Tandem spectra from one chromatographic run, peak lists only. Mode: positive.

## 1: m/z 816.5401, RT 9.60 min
strong (>30%): 816.5334 814.5670
medium (5-30%): 814.4504 814.2134 814.0568 813.5807 813.5132 813.0562 812.5684 796.4980 768.9894 766.4824 762.8336 761.5989 677.1091 650.7231 532.3195 505.3485 501.3018 415.2992 310.2763 307.2639 295.1361 283.2614 235.0611 227.2061 133.0605 117.0873

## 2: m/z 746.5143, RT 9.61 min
strong (>30%): 746.5177
medium (5-30%): 744.5413 744.0340 743.5363 743.0081 487.3092 311.2940 309.2809 293.1888
weak (<5%): 744.9771 744.7920 743.6008 743.4694 737.4899 727.0556 697.9667 686.7921 685.4152 512.3363 496.3234 441.6656 439.2845 435.2791 337.2192 168.0659 117.0907 99.0788

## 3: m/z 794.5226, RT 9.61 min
strong (>30%): 794.5259 307.2604
medium (5-30%): 792.5421 792.0352 791.5911 791.5508 791.0431 790.5847 790.5447 790.1908 770.1478 760.8816 755.9750 753.0275 748.0188 739.1733 638.8708 630.4542 553.0417 513.3098 481.2700 467.3178 447.2536 357.2865 309.2805 254.1763 215.1597 178.0629

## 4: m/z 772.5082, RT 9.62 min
strong (>30%): 772.5101 768.5334 309.2772
medium (5-30%): 770.8672 770.5374 770.0231 769.5900 769.5329 769.4916 769.2067 769.0309 768.7524 768.5880 763.0258 729.0018 716.4907 715.4650 689.7251 666.7778 645.4226 599.2864 527.3809 390.8662 312.2216 307.2622 176.7915 166.1307 145.0912

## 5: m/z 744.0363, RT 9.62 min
strong (>30%): 744.0424 742.5082 742.0336 741.4838 741.4517 740.9993 740.5710 738.5543 733.9664 686.1451 678.5123 564.1349 563.0656 453.3136 446.2749 371.2409 369.2299 311.2791 309.2955 286.8590 263.8220 256.2478 244.1738 231.1964 206.8889 204.1494 166.1263 108.0859

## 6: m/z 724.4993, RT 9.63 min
strong (>30%): 724.5002
medium (5-30%): 722.5126 722.0222 721.4821 714.8392 691.9432 685.5723 669.4581 668.1240 667.7933 667.4492 663.4497 473.9883 311.2932 309.2710 117.0900 97.1068
weak (<5%): 722.9583 721.0092 704.7337 680.4738 576.9152 365.8091 310.2885 283.2379 175.1319 121.1021 81.0365

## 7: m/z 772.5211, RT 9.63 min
strong (>30%): 772.5205 770.0275 769.0242
medium (5-30%): 770.8248 770.6202 770.5435 770.1393 769.8395 769.5626 768.5345 753.5538 737.9421 729.9687 590.0709 507.3692 485.2948 309.2702 308.2661 267.1502 247.8282 233.1787 223.1367 207.0276 203.1749 177.1189 157.0997 117.0885 97.1048

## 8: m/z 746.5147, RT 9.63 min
strong (>30%): 746.5099
medium (5-30%): 744.5337 743.4879 743.1373 729.4335 715.4561 686.8218 640.9292 584.8984 557.7266 555.3892 533.3202 515.5547 496.8390 443.1530 429.2943 413.3898 383.2621 325.2130 312.3083 311.2878 309.2811 244.1692 169.1203 137.1063 125.1326 95.0817 83.0799

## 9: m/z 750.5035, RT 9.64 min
strong (>30%): 750.4965 748.5228 747.5199
medium (5-30%): 748.0185 747.5773 747.4412 747.0377 746.5770 746.5086 745.4731 743.5025 732.4732 692.2895 680.4601 576.7249 571.0503 569.0536 561.3848 528.9243 469.2908 424.7629 409.7592 313.2018 309.2783 214.0332 207.2147 175.1303 117.0867

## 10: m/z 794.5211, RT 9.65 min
strong (>30%): 794.5246 791.5664 791.0399
medium (5-30%): 793.0086 792.6159 792.5126 792.0475 791.9716 791.5305 790.5943 790.5369 784.0606 772.5104 712.9938 619.4009 608.7349 509.3877 467.3036 458.9898 447.3036 316.2977 310.2814 309.2854 307.2629 285.1510 173.1580 159.1426 89.0560

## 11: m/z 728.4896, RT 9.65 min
strong (>30%): 728.4873 725.5056 725.0022 724.5005
medium (5-30%): 726.8016 726.5063 726.4609 725.9959 725.5637 725.0895 724.5811 723.9981 717.5068 686.4500 685.4395 652.4686 514.2070 510.0267 506.2538 460.3134 411.3612 309.2815 302.2116 284.2671 283.2597 255.2417 201.1312 143.1060

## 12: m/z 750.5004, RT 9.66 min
strong (>30%): 750.4989
medium (5-30%): 748.5070 748.0256 747.5517 747.0166 746.5665 309.2733 307.2654 99.0791 87.0450
weak (<5%): 748.5970 746.6531 746.5113 674.0615 555.0576 495.3420 344.9028 306.2106 298.6968 293.6980 265.8699 224.1584 133.1017 101.0537

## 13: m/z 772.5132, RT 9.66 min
strong (>30%): 772.5119
medium (5-30%): 770.5795 770.5043 770.0460 769.8842 769.5314 769.0126 309.2748
weak (<5%): 770.1093 770.0058 768.5312 745.7177 740.0010 739.5109 737.5159 660.8902 573.3940 562.0221 505.3290 494.0019 429.2732 426.2124 311.3112 283.2593 215.1475 123.0414 117.0902 109.0999

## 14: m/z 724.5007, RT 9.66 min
strong (>30%): 724.4971 722.5156 667.7855 667.4503 309.2809 307.2559
medium (5-30%): 722.9598 721.5457 721.4829 721.1285 693.4655 680.6823 608.3956 596.2275 461.2701 409.2686 383.3188 371.2468 366.1996 311.2930 309.0128 283.2658 192.1083 186.1192 175.1351 99.0805 89.0633

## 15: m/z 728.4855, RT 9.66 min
strong (>30%): 728.4844 726.0093 725.0042
medium (5-30%): 726.4897 726.0715 725.5799 725.4794 724.7321 723.4626 723.2451 721.8307 719.8427 685.4335 673.5673 627.2740 485.3868 437.3412 393.3069 380.2595 354.2379 315.2032 314.6986 313.1571 309.2846 307.2669 217.1288 191.1116
weak (<5%): 323.1303

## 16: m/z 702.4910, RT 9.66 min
strong (>30%): 702.4852
medium (5-30%): 700.9611 700.7883 700.5815 652.0026 590.6591 514.7250 437.1994 391.2383 363.9204 311.2929 310.2773 309.2873 265.7709 258.2005
weak (<5%): 699.3523 584.3768 569.3884 527.3526 493.6711 409.2699 403.2520 397.2021 312.2993 310.3063 301.1244 161.1353 95.0828

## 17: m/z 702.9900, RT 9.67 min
strong (>30%): 702.9915
medium (5-30%): 701.4762 701.4291 700.4409 309.2787 212.9991 186.1261 133.0866
weak (<5%): 701.3537 700.4971 700.2697 700.0034 699.5674 699.3582 675.5095 671.9927 545.3584 430.1048 391.2444 384.2518 365.1852 364.2450 337.2232 311.2881 205.9148 139.0808 138.0639 117.0924

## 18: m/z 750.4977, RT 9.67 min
strong (>30%): 750.4996
medium (5-30%): 748.9840 748.5800 748.5289 748.0043 747.8406 747.5028 747.3875 747.2144 747.0193 743.8433 736.6446 724.2560 718.6959 694.1960 683.0325 670.4465 662.1251 448.3142 435.9472 423.2801 311.2962 307.2551 253.1574 248.1646 197.0648 159.1174 117.0902

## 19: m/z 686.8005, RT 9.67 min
strong (>30%): 686.8016
medium (5-30%): 684.9958 684.9492 684.7886 684.4622 680.9869 680.1524 667.7986 648.4599 623.0860 488.3206 427.3371 403.2432 391.1946 347.3269 320.0235 309.2765 283.2763 247.8296 221.1327 210.1593 197.0759 186.1201 181.1158 175.1588 174.0763 117.0908

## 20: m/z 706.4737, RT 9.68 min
strong (>30%): 706.4733 703.5496 703.4941 702.9917 702.4883
medium (5-30%): 704.8135 704.4857 704.3884 703.9941 701.4650 692.5908 677.5406 663.4108 659.5145 640.4236 563.6932 562.3114 520.8911 459.3131 391.2447 367.1907 365.2453 309.2829 305.1407 259.8472 245.2267 175.1346

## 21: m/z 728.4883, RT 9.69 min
strong (>30%): 728.4860
medium (5-30%): 726.4761 726.0040 725.6287 725.4890 725.2402 725.0156 724.4984 694.6102 682.2134 678.7208 677.1201 325.8688 309.2781 296.8566 283.2628 149.1310
weak (<5%): 725.5397 724.7499 724.2156 669.0975 554.3709 535.3591 479.8658 420.2501 351.7501 266.1513 117.0880

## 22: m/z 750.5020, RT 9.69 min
strong (>30%): 750.5008
medium (5-30%): 748.5238 747.9993 747.5552 747.4705 747.0189 746.4325 740.0769 696.1038 666.4315 579.3175 570.7332 499.3445 488.3313 473.6559 413.2912 391.2610 377.2610 359.2811 341.2092 310.3048 309.2797 307.2618 248.1659 183.1325 175.1325 99.0435
weak (<5%): 567.2128

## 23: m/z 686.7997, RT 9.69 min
strong (>30%): 686.8019 684.9582 684.4626
medium (5-30%): 685.1492 684.7839 684.3458 683.9745 683.4858 683.4371 668.1348 661.4032 646.6857 614.7640 611.4275 597.4111 447.2840 413.2153 399.7440 337.1649 312.2097 271.1264 267.8382 203.0546 157.1288 151.1105 149.0585

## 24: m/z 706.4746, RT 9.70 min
strong (>30%): 706.4756
medium (5-30%): 704.5265 704.4470 703.9962 703.4966 702.9793 702.5123 695.9950 688.5360 687.1542 485.3182 415.9611 398.9509 311.2906 307.2675 300.1488 234.8366
weak (<5%): 703.9271 563.4035 543.3879 338.2166 295.2069 293.1969 267.1332 186.1271 103.0407

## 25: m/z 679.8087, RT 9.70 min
strong (>30%): 677.7877 677.4537 677.1220 676.7857 311.2954 247.1583 215.1438 117.0894
medium (5-30%): 677.6393 676.5397 676.4735 658.4493 649.9612 641.4378 639.9402 574.3817 553.3629 466.3060 440.1616 438.2848 395.0288 360.2383 248.1718 229.1483 227.8119 186.1266 122.1036 87.0443

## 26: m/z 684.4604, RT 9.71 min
strong (>30%): 684.4647 682.0073 680.9755
medium (5-30%): 682.6137 682.5695 681.9543 681.4573 681.2511 680.4777 673.2201 651.8295 622.9776 569.3497 525.3476 522.9955 467.3114 403.2382 400.2618 395.2771 331.2248 313.2022 305.2046 283.2601 273.6948 272.8387 166.1307 99.0815 87.0462

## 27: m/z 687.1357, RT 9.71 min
strong (>30%): 687.1390 685.4658 684.9657 684.4593
medium (5-30%): 685.1599 684.8148 683.9595 306.2110 305.8629 267.1738 247.1606 215.1456 117.0914
weak (<5%): 685.5343 683.4810 679.4536 546.3841 481.0139 389.2500 380.2521 302.2094 298.2930 286.8531 285.8521 284.2659 175.1326 81.0312

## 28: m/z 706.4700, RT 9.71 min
strong (>30%): 706.4710 703.4898
medium (5-30%): 704.4982 703.2238 702.9413 679.4583 656.3392 645.5139 639.4308 629.6633 513.0282 447.2781 391.2286 345.2311 311.1380 310.2864 309.2778 308.2734 293.2178 289.2393 260.7887 249.1409 175.1303 175.0367 162.0646 149.0619 101.0905 101.0641

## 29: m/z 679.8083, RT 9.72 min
strong (>30%): 677.7966 677.1209 676.7858
medium (5-30%): 677.4658 662.4672 642.4252 545.3596 496.3173 468.3151 409.2628 408.7590 363.9129 351.2226 331.2108 325.2318 307.2242 305.8643 285.8499 272.1741 267.1659 248.1654 247.8358 244.1690 233.1773 227.8076 214.1244 181.0801 87.0428

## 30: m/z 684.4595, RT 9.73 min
strong (>30%): 684.4578
medium (5-30%): 682.4504 681.9794 681.4706 681.2075 680.9813 679.6946 662.6686 445.2824 403.2367 402.9420 331.2133 310.2825 309.2783 307.2082 302.2064 273.1846 215.1454 175.1405 166.1242 121.0598 117.0897
